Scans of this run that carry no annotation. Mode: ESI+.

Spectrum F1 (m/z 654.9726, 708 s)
#m/z (Th)	Abundance
99.0856	44
133.0910	80
157.1196	43
371.2376	43
389.2507	68
396.2464	43
409.2718	44
417.2600	43
424.2746	65
431.2812	57
438.2868	100
446.2930	66
447.2953	44
453.2967	68
460.2998	81
468.3042	45
475.3074	51
482.3230	56
496.3281	43
519.3421	61
525.3536	48
525.8568	43
526.3409	57
526.8449	46
540.3547	72
555.3581	58
591.3950	47
651.4291	59

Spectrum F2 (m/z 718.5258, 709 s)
#m/z (Th)	Abundance
87.0492	33
115.0800	31
117.0959	76
157.1110	27
157.1247	32
175.1368	59
186.1275	41
215.1489	32
233.1767	39
371.2403	31
380.2470	39
389.2543	62
409.2655	56
438.2870	84
438.7971	30
447.2920	100
467.3085	80
496.3315	72
496.8319	30
505.3323	72
525.3548	43
554.3783	28
563.3729	62
621.4144	76
679.4597	62
714.9767	41
715.2316	32
715.4792	26

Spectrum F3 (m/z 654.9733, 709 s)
#m/z (Th)	Abundance
99.0855	76
117.0957	85
216.9267	52
371.2440	54
402.2582	66
424.2709	63
425.2697	60
438.2881	88
446.2907	75
447.2900	100
453.3009	71
467.3082	54
468.3109	59
482.3192	66
483.3148	53
496.3329	88
505.3311	82
519.3367	66
525.3505	81
547.3668	96
554.3716	55
554.8757	56
569.3779	54
569.8774	75
576.3933	62
593.3857	55
621.4117	71
651.4325	58

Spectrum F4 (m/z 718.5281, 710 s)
#m/z (Th)	Abundance
99.0851	28
115.0808	34
117.0959	100
157.1122	27
157.1246	35
175.1370	54
186.1274	32
233.1782	53
331.2110	29
351.2282	26
380.2472	52
389.2532	97
409.2743	57
438.2910	91
438.7940	38
447.2954	84
467.3148	68
467.8166	46
496.3314	62
496.8346	26
505.3339	68
525.3546	56
563.3768	82
583.3995	27
621.4183	74
679.4620	65
714.9771	56
715.4734	28

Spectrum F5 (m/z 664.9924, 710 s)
#m/z (Th)	Abundance
90.9821	39
117.0955	58
158.9663	42
226.9566	100
380.2454	41
380.7495	38
389.2525	51
402.2582	36
409.2688	50
438.2910	60
438.7908	42
447.2955	54
467.3111	80
496.3352	85
505.3336	45
525.3531	67
525.8497	39
533.3445	36
547.3728	39
554.3741	67
554.8745	43
583.3884	67
583.8914	38
621.4211	37
625.3819	32
645.1843	42
645.6884	34
663.4452	35

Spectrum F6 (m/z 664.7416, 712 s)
#m/z (Th)	Abundance
87.0502	33
158.9712	43
175.1390	38
226.9555	73
313.1984	44
371.2451	37
380.2498	63
389.2598	31
409.2677	56
409.7701	35
438.2928	80
447.2951	51
467.3120	64
469.2932	41
496.3375	87
496.8355	31
505.3346	40
525.3523	55
525.8600	40
554.3725	100
583.3968	48
612.4202	40
612.9205	40
621.4183	51
644.9326	49
645.4349	66
645.6950	31
661.4548	42

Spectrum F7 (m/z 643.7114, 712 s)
#m/z (Th)	Abundance
99.0843	30
117.0954	25
157.1269	23
177.1177	24
402.2634	28
409.2755	25
417.2674	23
424.2744	29
446.8007	23
453.2973	32
460.2949	33
468.3103	38
475.3135	24
482.3163	29
497.3253	24
504.3270	28
518.3499	23
526.3375	27
541.3547	24
562.3829	29
598.3992	24
621.4234	24
637.4078	28
640.4200	100
640.9203	78
641.4185	51
641.6962	30
641.9489	29

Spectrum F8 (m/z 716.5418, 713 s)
#m/z (Th)	Abundance
99.0866	19
117.0953	30
175.1385	38
186.1282	16
233.1774	20
313.2020	20
380.2489	24
389.2536	23
409.2724	35
438.2925	35
447.2929	40
467.3128	46
467.8122	20
468.3150	15
496.3336	45
505.3358	34
525.3573	28
525.8539	15
563.3779	27
621.4197	26
679.4621	35
713.4915	23
713.7441	38
713.9816	31
714.2388	17
714.4795	57
714.7281	100
714.9813	63

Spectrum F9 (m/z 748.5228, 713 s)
#m/z (Th)	Abundance
226.9547	3
431.2842	2
703.2330	2
706.7236	2
725.5034	96
725.8333	100
725.9578	2
726.1716	61
726.5021	30
726.8362	13
727.1723	5
728.9962	3
744.8326	22
745.1740	20
745.5033	14
745.8441	5
746.1810	2
746.5097	2
747.0004	3

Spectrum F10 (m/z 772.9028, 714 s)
#m/z (Th)	Abundance
87.0497	29
117.0957	36
157.1263	44
175.1362	49
186.1280	32
215.1512	24
226.9546	53
337.2120	22
366.2344	28
389.2560	37
409.2715	25
419.2606	49
438.2903	35
453.2909	35
453.7988	28
467.3093	29
482.3178	52
496.3313	48
505.3382	32
525.3484	25
583.8916	23
593.3837	27
679.4565	23
709.4777	25
725.5002	100
725.8344	90
726.1722	55
726.4968	56

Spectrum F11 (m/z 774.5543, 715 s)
#m/z (Th)	Abundance
117.0952	96
175.1384	44
186.1274	33
389.2550	50
395.2550	45
395.7500	30
409.2675	37
438.2937	45
438.7943	30
447.2966	42
453.2981	39
453.7964	39
467.3135	54
482.3169	63
496.3329	59
511.3321	44
525.3513	37
540.3558	58
569.8772	45
679.4559	41
709.4735	32
725.5001	100
725.8327	98
726.1645	89
726.5043	39
737.5067	46
767.5099	53
772.5242	34

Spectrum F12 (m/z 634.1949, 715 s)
#m/z (Th)	Abundance
99.0856	23
108.0941	25
158.9690	84
177.1151	24
226.9546	100
366.2320	23
417.2757	23
431.2772	23
453.2987	24
460.3027	23
468.2975	22
475.3123	33
489.3326	24
504.3326	35
505.3378	27
525.3554	22
533.8556	23
605.3950	20
627.4128	21
631.3912	45
631.4298	44
632.4160	49

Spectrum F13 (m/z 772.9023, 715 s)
#m/z (Th)	Abundance
99.0867	33
108.0926	30
117.0952	44
157.1241	37
175.1379	27
186.1276	31
226.9574	30
380.2477	25
409.2651	29
419.2573	24
438.2905	33
447.2935	24
453.2957	28
467.3113	40
482.3158	43
489.3299	23
496.3284	26
496.8260	25
540.3611	29
563.3785	26
569.3770	35
679.4584	43
709.4689	27
725.5024	51
725.8361	100
726.1655	53
737.5045	39
767.5135	24

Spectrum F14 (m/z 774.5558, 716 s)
#m/z (Th)	Abundance
117.0960	44
157.1072	32
157.1273	34
175.1390	32
186.1277	41
226.9552	42
313.2081	37
389.2508	32
409.2690	42
424.2761	42
438.2885	37
453.3003	38
467.3113	43
482.3195	35
505.3358	49
511.3372	51
525.3533	40
554.3831	32
563.3773	32
569.3796	33
621.4177	44
679.4654	33
725.4973	90
725.8365	100
726.1716	65
726.5004	48
737.5051	37
767.5070	33

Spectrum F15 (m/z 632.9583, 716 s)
#m/z (Th)	Abundance
90.9814	27
117.0978	44
158.9677	70
175.1374	30
226.9554	100
255.1616	21
319.1771	20
330.2034	22
373.2334	25
388.7447	19
395.2557	36
409.2662	32
438.2920	35
446.2946	23
449.2725	23
453.2973	22
467.3167	23
475.3109	22
497.3256	21
511.3377	45
525.3506	33
525.8494	25
526.3479	31
533.3493	21
540.3531	19
547.3685	32
583.3999	22
631.4052	54

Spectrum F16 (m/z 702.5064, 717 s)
#m/z (Th)	Abundance
87.0473	28
99.0856	38
157.1271	34
175.1358	41
226.9545	100
431.2810	22
438.2932	34
447.2818	23
449.2720	30
460.3027	30
461.2829	22
467.3060	22
496.3243	33
540.3520	21
569.3761	21
591.3916	24
621.4168	27
628.4163	26
657.4424	24
670.4567	23
679.4626	28
681.9590	28
682.2050	26
698.9681	41
699.4587	63
699.9678	45

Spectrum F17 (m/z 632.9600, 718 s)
#m/z (Th)	Abundance
90.9812	41
133.0900	23
151.0874	20
158.9690	19
175.1376	26
226.9541	100
371.2461	19
380.2450	28
410.2708	18
419.2598	19
439.2817	32
446.2855	24
467.3127	35
468.3090	21
489.3282	19
490.3163	24
504.3313	27
518.3431	27
518.8508	20
519.3306	52
525.3619	25
540.3686	18
547.3761	18
548.3628	27
554.3821	19
577.3802	18
613.4057	19
631.4026	71

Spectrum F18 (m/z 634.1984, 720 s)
#m/z (Th)	Abundance
151.0893	33
157.1240	36
158.9686	99
177.1160	37
226.9548	100
402.2607	26
403.2531	27
432.2726	43
438.2917	60
438.7844	28
453.3003	32
460.3023	34
461.3009	35
467.3040	48
496.3436	32
496.8290	33
518.8481	26
519.3332	35
525.3500	41
548.3641	36
551.3384	34
554.3705	28
576.3862	34
606.4022	27
612.4056	36
621.4225	35
631.4017	87
632.4149	34

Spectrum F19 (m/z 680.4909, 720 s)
#m/z (Th)	Abundance
87.0492	29
151.0880	20
157.1255	29
175.1362	22
226.9552	30
431.2872	26
447.2900	28
475.3057	22
505.3266	25
519.3359	27
526.3442	26
562.3651	26
577.3787	26
591.3862	29
620.4106	25
621.4194	26
665.9533	22
666.4605	34
667.4497	26
676.9769	33
677.2189	43
677.4069	63
677.4608	100
677.7048	46
677.9550	46
678.2124	37
678.4198	46
678.4559	60

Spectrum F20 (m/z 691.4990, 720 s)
#m/z (Th)	Abundance
87.0488	58
117.0948	100
133.0910	40
158.9697	48
175.1379	68
215.1512	42
226.9580	55
233.1739	41
313.2021	41
380.2482	48
391.2401	45
409.2621	40
435.2863	45
453.2986	60
467.3123	46
468.3060	62
496.3318	79
505.3361	47
512.3348	43
547.3774	45
554.3804	48
563.3619	45
584.3958	43
599.4044	52
612.4115	67
670.9614	65
679.4609	45
689.4554	65

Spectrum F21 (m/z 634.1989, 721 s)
#m/z (Th)	Abundance
151.0896	28
157.1258	32
158.9680	74
186.1296	28
197.1202	32
226.9556	100
380.2462	30
389.2538	37
402.2664	31
409.2728	45
410.2679	32
431.2836	42
432.2832	30
432.7717	34
438.2898	71
439.2888	34
467.3125	28
505.3468	34
519.3306	43
525.3535	88
548.3533	36
555.3660	31
563.3770	38
577.3766	28
583.4019	41
609.3823	51
621.4244	32
631.3994	48

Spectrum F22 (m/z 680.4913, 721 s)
#m/z (Th)	Abundance
87.0488	26
115.0803	29
117.0948	31
175.1396	33
226.9557	35
381.2422	29
391.2290	26
395.2521	33
417.2707	30
446.2882	37
461.2894	44
468.3017	25
475.3106	29
482.3188	28
497.8189	25
533.3370	33
555.8715	28
577.3809	28
667.4429	26
676.9576	46
677.2162	49
677.4092	100
677.7112	34
677.9673	38
678.2168	39
678.4124	57
678.4392	59
680.4875	35

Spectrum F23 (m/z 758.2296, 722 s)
#m/z (Th)	Abundance
99.0859	49
117.0952	100
157.1254	42
175.1367	65
179.1221	42
216.9263	38
233.1791	57
389.2493	41
402.2611	39
409.2719	43
431.2803	42
431.7831	44
433.2809	52
438.2885	86
438.7867	37
447.2968	72
460.3055	93
460.8058	41
467.3099	67
489.3234	47
491.3199	36
496.3330	71
496.8308	41
505.3365	54
665.4452	51
679.4606	60
737.5018	76
756.5002	40

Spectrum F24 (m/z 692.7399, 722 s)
#m/z (Th)	Abundance
87.0472	48
117.0941	85
133.0902	57
158.9680	71
175.1351	68
226.9529	54
389.2531	49
409.2710	100
438.2899	87
439.2827	55
447.2939	62
467.3062	73
475.3104	48
482.3144	49
496.3368	78
504.3232	55
525.3624	54
533.3458	60
540.3556	58
554.8694	65
563.3778	54
583.3904	100
591.3859	68
612.4159	54
613.4165	61
621.4169	49
679.4604	48
690.4675	56

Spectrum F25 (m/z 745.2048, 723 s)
#m/z (Th)	Abundance
117.0951	46
157.1080	44
175.1363	49
186.1299	55
371.2428	45
380.2495	62
389.2494	57
409.2709	99
409.7731	53
438.2905	99
438.7939	49
447.2892	89
467.3123	93
467.8113	47
496.3324	70
496.8362	46
505.3367	68
525.3540	58
525.8543	42
554.3745	47
554.8782	43
563.3763	59
583.8992	43
621.4196	63
679.4611	59
725.4966	100
725.8347	96
737.5059	97

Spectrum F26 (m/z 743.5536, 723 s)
#m/z (Th)	Abundance
117.0954	93
186.1264	57
233.1772	64
351.2265	46
380.2487	51
389.2527	79
409.2682	100
409.7736	43
438.2886	85
438.7918	41
447.2963	77
467.3111	88
467.8119	47
496.3318	77
496.8298	41
505.3340	75
525.3522	77
554.3737	63
563.3773	47
583.3923	52
621.4209	48
679.4657	72
725.5037	74
725.8367	56
737.5032	82
740.1724	50
740.5048	70
740.7513	44

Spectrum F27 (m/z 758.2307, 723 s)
#m/z (Th)	Abundance
99.0871	43
117.0958	100
157.1071	35
175.1369	52
373.2443	34
380.2508	48
389.2509	41
402.2643	35
409.2739	34
431.2853	66
433.2805	45
438.2910	37
447.2969	42
460.3005	63
467.3169	57
489.3234	46
491.3206	35
496.3347	36
505.3337	33
518.3454	41
525.3531	41
547.3586	34
549.3591	36
563.3784	36
665.4502	43
679.4673	43
737.5046	51
738.5115	33

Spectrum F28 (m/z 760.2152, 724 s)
#m/z (Th)	Abundance
99.0841	68
115.0799	55
117.0960	86
175.1362	59
186.1265	46
226.9558	51
233.1782	64
380.2479	53
389.2542	57
402.2638	78
409.2706	88
431.2826	100
431.7827	52
433.2796	50
438.2941	84
447.2926	55
460.3031	70
460.8040	57
467.3152	91
467.8144	65
489.3234	99
491.3253	46
496.3346	71
518.3430	82
547.3686	49
621.4184	50
723.4816	50
737.4985	55

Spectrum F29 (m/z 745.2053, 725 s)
#m/z (Th)	Abundance
117.0952	49
175.1364	41
186.1283	44
233.1806	45
371.2414	29
380.2490	44
389.2524	59
409.2698	90
409.7733	32
438.2914	100
438.7921	40
447.2948	72
467.3133	79
467.8142	37
496.3310	81
496.8336	49
505.3356	79
525.3521	63
525.8572	37
554.3730	47
554.8810	34
563.3768	46
612.4244	29
621.4205	70
679.4645	69
725.8368	31
737.4985	81
738.5038	41

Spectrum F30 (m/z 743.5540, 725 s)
#m/z (Th)	Abundance
117.0956	84
157.1263	29
175.1361	53
186.1279	70
233.1791	33
380.2480	36
389.2565	89
409.2694	66
438.2903	65
438.7958	46
447.2936	71
467.3109	100
467.8120	60
496.3332	75
496.8325	43
505.3344	70
525.3516	59
525.8558	35
554.3724	57
563.3753	46
583.3980	40
621.4221	75
679.4614	60
737.5063	90
738.5081	33
740.2589	36
740.5045	60
740.7420	30

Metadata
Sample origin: Mus musculus
Instrument: impact
Sample: method: LC-MS C18 positive ESI, maXis Impact; infection phase: pre; latitude and longitude as deposited: 32.84 N, 117.26 W; treatment: Trypanosoma cruzi infection (CL+Luc); time: day 0 post-infection; health: Chagas disease (infected); material: feces; extract: 50% methanol
Keywords: Chagas, fecal, Trypanosoma cruzi
MassIVE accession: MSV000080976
